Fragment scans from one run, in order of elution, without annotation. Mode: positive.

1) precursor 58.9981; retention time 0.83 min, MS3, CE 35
55.943, 100; 55.575, 95; 55.512, 94; 56.441, 90; 56.724, 89; 51.845, 77

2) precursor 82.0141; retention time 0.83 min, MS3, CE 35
54.579, 100; 77.879, 96; 56.176, 95; 51.313, 93; 59.539, 93; 57.057, 93; 76.574, 92; 68.768, 91; 53.800, 91; 74.039, 89

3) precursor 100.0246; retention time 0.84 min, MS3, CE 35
75.180, 100; 52.650, 98

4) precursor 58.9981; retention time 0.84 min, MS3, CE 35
50.445, 100; 53.948, 92; 52.818, 88; 52.193, 87; 51.774, 84; 53.063, 82; 53.537, 81; 53.894, 74; 57.023, 71

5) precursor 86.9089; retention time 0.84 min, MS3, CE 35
60.796, 100; 58.316, 94; 72.561, 87; 51.494, 86; 79.735, 86; 50.663, 85; 83.921, 84; 81.098, 82; 69.772, 81; 60.669, 77

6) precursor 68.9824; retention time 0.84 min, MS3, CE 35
59.204, 100; 50.727, 81

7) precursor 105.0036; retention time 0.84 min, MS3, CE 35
69.021, 100; 52.938, 96; 78.305, 91

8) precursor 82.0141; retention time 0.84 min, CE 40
56.965, 100; 58.998, 47; 76.515, 43; 77.009, 17; 57.610, 12; 62.165, 11

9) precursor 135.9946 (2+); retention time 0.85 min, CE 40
202.077, 100; 236.455, 77; 105.155, 72; 203.870, 70; 78.975, 63; 117.299, 62

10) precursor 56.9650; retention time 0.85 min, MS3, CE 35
52.334, 100; 52.340, 85

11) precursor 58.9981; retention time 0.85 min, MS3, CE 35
54.082, 100; 50.759, 98; 57.253, 80; 57.027, 75; 51.279, 74

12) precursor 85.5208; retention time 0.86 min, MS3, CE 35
69.666, 100; 74.698, 92; 79.159, 88; 82.452, 88; 68.389, 86; 53.267, 85; 57.928, 84; 51.213, 78; 54.218, 78; 60.383, 77

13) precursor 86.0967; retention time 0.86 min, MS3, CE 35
50.991, 100; 83.384, 92; 80.532, 92; 76.670, 90; 82.599, 90; 69.004, 88; 51.352, 84; 62.590, 82; 59.856, 79; 54.870, 77

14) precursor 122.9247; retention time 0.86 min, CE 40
100.025, 100; 118.035, 40; 82.014, 27; 79.545, 24; 77.224, 24; 115.320, 24; 56.888, 23; 56.111, 23; 114.725, 22

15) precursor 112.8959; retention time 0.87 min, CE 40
112.896, 100; 58.794, 31; 71.258, 27; 52.495, 26

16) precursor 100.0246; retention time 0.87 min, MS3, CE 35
86.965, 100; 73.399, 96; 86.953, 81; 88.277, 78

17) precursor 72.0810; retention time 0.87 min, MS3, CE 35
72.081, 100

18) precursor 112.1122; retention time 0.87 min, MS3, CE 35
84.081, 100; 112.112, 70; 82.922, 28

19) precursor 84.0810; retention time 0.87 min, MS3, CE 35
84.081, 100; 66.568, 18; 69.572, 17; 51.407, 16

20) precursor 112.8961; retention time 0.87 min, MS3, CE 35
63.877, 100; 61.840, 100; 70.541, 98; 51.039, 95; 81.340, 91; 106.700, 90; 76.092, 85; 53.830, 85; 64.278, 85; 62.678, 85

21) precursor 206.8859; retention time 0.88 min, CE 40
122.925, 100; 178.272, 33; 178.291, 25; 76.646, 9; 82.443, 8; 103.368, 7; 88.168, 7

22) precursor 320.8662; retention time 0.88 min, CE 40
122.925, 100; 178.284, 5

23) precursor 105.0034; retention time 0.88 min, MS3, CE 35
68.983, 100; 86.993, 19

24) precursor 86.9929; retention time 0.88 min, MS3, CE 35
68.982, 100; 86.993, 13

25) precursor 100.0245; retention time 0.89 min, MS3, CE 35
71.973, 100; 78.855, 99; 61.714, 90; 72.660, 82

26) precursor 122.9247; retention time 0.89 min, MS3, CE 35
98.649, 100; 71.534, 99; 96.334, 90; 111.331, 88; 89.638, 86; 68.167, 85; 101.515, 82; 93.950, 81; 51.099, 80; 78.940, 78

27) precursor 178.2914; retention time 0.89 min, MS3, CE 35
148.188, 100; 178.289, 99; 63.423, 56; 59.251, 56

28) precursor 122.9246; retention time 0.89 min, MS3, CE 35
87.560, 100; 120.832, 98

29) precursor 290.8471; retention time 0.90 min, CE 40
122.925, 100

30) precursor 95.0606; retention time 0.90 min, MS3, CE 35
95.061, 100; 54.034, 23; 68.050, 22; 78.034, 2; 55.042, 1

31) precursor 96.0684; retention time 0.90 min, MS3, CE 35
68.050, 100; 54.034, 91; 96.068, 50; 81.045, 24; 55.042, 24

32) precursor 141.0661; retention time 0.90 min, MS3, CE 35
141.066, 100; 95.061, 97; 96.068, 84; 123.055, 11; 97.076, 9

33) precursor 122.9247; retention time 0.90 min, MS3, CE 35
62.006, 100; 83.618, 97

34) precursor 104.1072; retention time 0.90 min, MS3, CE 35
60.081, 100; 104.107, 74; 58.065, 13; 63.030, 5; 67.188, 5; 72.707, 4

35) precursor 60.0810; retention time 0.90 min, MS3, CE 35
60.081, 100; 57.769, 2

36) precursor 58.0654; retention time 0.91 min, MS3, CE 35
58.065, 100

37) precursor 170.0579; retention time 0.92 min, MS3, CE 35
148.189, 100

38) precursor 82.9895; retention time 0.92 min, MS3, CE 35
54.411, 100; 51.113, 92; 69.038, 87; 77.142, 87; 62.980, 86; 71.491, 86; 56.352, 83; 71.228, 83; 50.027, 82; 63.054, 82

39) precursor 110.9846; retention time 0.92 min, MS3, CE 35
91.296, 100; 68.999, 99; 70.732, 95; 95.477, 93; 82.176, 92; 78.996, 92; 93.423, 86; 57.016, 86; 59.363, 85; 89.151, 85

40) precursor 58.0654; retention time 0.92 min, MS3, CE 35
58.065, 100; 56.050, 5

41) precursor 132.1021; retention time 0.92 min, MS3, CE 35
58.065, 100; 59.073, 98; 132.102, 47

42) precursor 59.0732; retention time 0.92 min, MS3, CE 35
56.050, 100; 57.057, 18

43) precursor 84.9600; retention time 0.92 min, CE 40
56.965, 100; 84.960, 24; 56.050, 5

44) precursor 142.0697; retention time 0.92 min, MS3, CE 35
142.069, 100; 96.064, 72; 97.072, 62; 95.060, 18; 124.058, 11; 70.478, 3; 51.532, 3

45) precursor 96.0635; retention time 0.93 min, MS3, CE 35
96.064, 100; 69.053, 17; 54.034, 16; 68.050, 12; 55.037, 12; 79.038, 2; 81.045, 2; 55.042, 2

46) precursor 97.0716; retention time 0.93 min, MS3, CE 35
69.053, 100; 54.034, 72; 55.038, 69; 97.072, 68; 68.050, 56; 95.061, 38; 82.049, 29; 56.045, 20; 55.042, 14; 81.045, 14

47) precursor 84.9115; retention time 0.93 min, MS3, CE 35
84.912, 100; 57.483, 33; 52.132, 32; 74.129, 31

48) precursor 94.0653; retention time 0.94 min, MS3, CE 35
94.065, 100; 79.042, 5; 53.039, 4; 67.055, 3; 78.034, 2; 65.039, 1; 92.050, 1; 66.047, 1

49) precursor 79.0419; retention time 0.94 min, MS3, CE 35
52.031, 100; 51.023, 80; 79.042, 38; 50.015, 15; 53.039, 6

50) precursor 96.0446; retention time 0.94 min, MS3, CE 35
96.045, 100; 78.034, 86; 52.989, 11

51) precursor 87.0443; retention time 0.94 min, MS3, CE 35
87.044, 100; 71.071, 10; 65.740, 9; 62.586, 9; 82.657, 8; 65.650, 8; 77.379, 8; 81.729, 7; 68.920, 7; 69.638, 7

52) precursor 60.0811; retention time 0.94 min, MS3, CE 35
60.081, 100; 59.645, 8

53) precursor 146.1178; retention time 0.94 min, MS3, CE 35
87.044, 100; 105.999, 76; 52.045, 70; 91.053, 66

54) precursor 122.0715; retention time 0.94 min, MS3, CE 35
81.045, 100; 54.034, 28; 122.071, 24; 80.050, 13

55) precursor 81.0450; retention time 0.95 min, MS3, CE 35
54.034, 100; 81.045, 30; 52.019, 12

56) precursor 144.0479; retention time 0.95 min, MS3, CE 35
113.030, 100; 144.048, 96; 126.037, 45; 65.039, 6; 127.083, 5; 99.026, 5; 50.605, 4

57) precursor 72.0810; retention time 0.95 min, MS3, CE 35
72.081, 100; 70.065, 20; 57.058, 10; 56.050, 10

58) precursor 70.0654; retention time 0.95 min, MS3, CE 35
70.065, 100; 51.494, 50

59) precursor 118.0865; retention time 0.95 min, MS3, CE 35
59.642, 100; 72.141, 91; 72.081, 83; 56.559, 80; 54.415, 79; 94.715, 74; 53.428, 74; 94.697, 73; 51.937, 71; 95.848, 70

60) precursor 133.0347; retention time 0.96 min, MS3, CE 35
85.014, 100; 115.025, 33; 133.035, 24; 103.024, 23; 97.014, 18; 67.003, 12; 58.998, 11; 70.998, 5; 94.998, 4

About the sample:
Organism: Homo sapiens
Mass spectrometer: Thermo Fusion Tribrid Orbitrap
Extract: 80% methanol with 0.1% formic acid
Material: feces
This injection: treatment: defined diet; chromatography: Reversed phase; BEH C18 column (2.1 × 100 mm, 1.7 µm particle size; )
Project: Global profiling for human feces
